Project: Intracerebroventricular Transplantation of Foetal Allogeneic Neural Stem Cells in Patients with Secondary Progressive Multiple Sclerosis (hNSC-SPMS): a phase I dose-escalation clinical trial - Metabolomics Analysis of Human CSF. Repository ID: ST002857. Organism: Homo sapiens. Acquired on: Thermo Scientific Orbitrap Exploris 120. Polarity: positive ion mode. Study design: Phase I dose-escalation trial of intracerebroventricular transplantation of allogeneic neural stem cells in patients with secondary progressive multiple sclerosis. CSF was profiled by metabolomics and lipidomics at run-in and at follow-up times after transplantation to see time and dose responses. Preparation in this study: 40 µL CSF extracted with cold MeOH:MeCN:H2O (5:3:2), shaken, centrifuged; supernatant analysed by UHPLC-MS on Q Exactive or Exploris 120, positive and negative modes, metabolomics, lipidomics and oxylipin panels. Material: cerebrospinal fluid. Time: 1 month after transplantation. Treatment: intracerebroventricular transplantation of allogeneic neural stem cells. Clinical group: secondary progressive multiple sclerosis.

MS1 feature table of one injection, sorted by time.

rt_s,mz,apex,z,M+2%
27,143.959,7.1e4,-,-
27,98.016,8.9e4,-,-
27,87.506,8.0e4,-,-
28,118.086,8.4e5,-,-
28,162.998,5.2e4,-,-
29,159.962,5.1e4,-,-
29,90.507,3.5e5,-,-
29,98.016,8.0e4,-,-
30,78.500,5.2e4,-,-
30,611.169,5.1e4,-,-
30,140.068,5.6e4,-,-
30,87.505,5.4e4,-,-
30,201.149,5.3e4,-,-
31,143.959,8.0e4,-,-
31,171.102,5.9e4,-,-
31,243.159,5.3e4,-,-
32,115.964,1.4e5,-,-
32,90.507,3.9e5,-,-
32,159.965,9.1e4,-,-
32,98.016,6.9e4,-,-
32,113.030,7.7e4,-,-
32,87.506,6.8e4,-,-
32,259.029,5.2e4,-,-
33,100.014,1.6e5,-,-
33,119.029,1.2e5,-,-
33,99.514,1.1e5,-,-
33,98.016,8.8e4,-,-
33,333.047,5.6e4,-,-
33,115.017,5.4e4,-,-
34,88.004,5.3e4,-,-
34,99.516,7.9e4,-,-
34,87.506,6.6e4,-,-
34,89.011,5.8e4,-,-
34,68.993,6.1e5,-,-
35,91.027,1.7e5,-,-
35,274.945,9.6e4,-,-
35,143.959,7.2e4,-,-
35,102.034,7.2e5,-,-
35,296.966,4.3e5,-,-
35,98.035,3.6e5,-,-
35,82.040,3.1e5,-,-
35,239.967,2.1e5,-,-
35,232.923,1.7e5,-,-
35,110.542,1.6e5,-,-
35,284.021,1.5e5,-,-
35,280.563,1.4e5,-,-
35,104.542,1.3e5,-,-
35,146.497,1.3e5,-,-
35,103.561,1.2e5,-,-
35,82.022,1.2e5,-,-
35,92.522,9.8e4,-,-
35,99.033,8.9e4,-,-
35,299.965,8.3e4,-,-
35,160.097,6.5e4,-,-
36,273.950,7.5e5,-,-
36,168.051,4.0e5,-,-
36,170.041,4.0e5,-,-
36,218.984,3.9e5,-,-
36,103.053,3.7e5,-,-
36,184.986,3.6e5,-,-
36,167.013,3.6e5,-,-
36,165.051,3.6e5,-,-
36,172.045,3.4e5,-,-
36,244.947,3.0e5,-,-
36,143.997,2.7e5,-,-
36,103.543,2.3e5,-,-
36,261.005,2.3e5,-,-
36,317.072,2.2e5,2,-
36,97.053,2.1e5,-,-
36,95.546,2.0e5,-,-
36,268.015,1.9e5,-,-
36,88.023,1.6e5,-,-
36,92.541,1.6e5,-,-
36,253.944,1.6e5,-,-
36,109.561,1.5e5,-,-
36,257.977,1.5e5,-,-
36,78.037,1.4e5,-,-
36,250.961,1.4e5,-,-
36,219.985,1.4e5,-,-
36,318.908,1.3e5,-,-
36,141.027,1.3e5,-,-
36,284.080,1.2e5,2,-
36,164.067,1.1e5,-,-
36,270.031,1.1e5,-,-
36,84.960,1.1e5,-,-
36,309.974,1.1e5,-,-
36,91.014,1.0e5,-,-
36,87.534,9.8e4,-,-
36,203.007,9.7e4,-,-
36,271.916,9.2e4,-,-
36,471.208,8.6e4,-,-
36,179.991,8.6e4,-,-
36,318.071,8.3e4,-,-
36,128.520,8.3e4,-,-
36,188.128,7.9e4,-,-
36,341.925,7.8e4,-,-
36,313.981,6.2e4,-,-
36,167.048,6.0e4,-,-
36,300.898,5.5e4,-,-
36,89.545,9.2e5,-,-
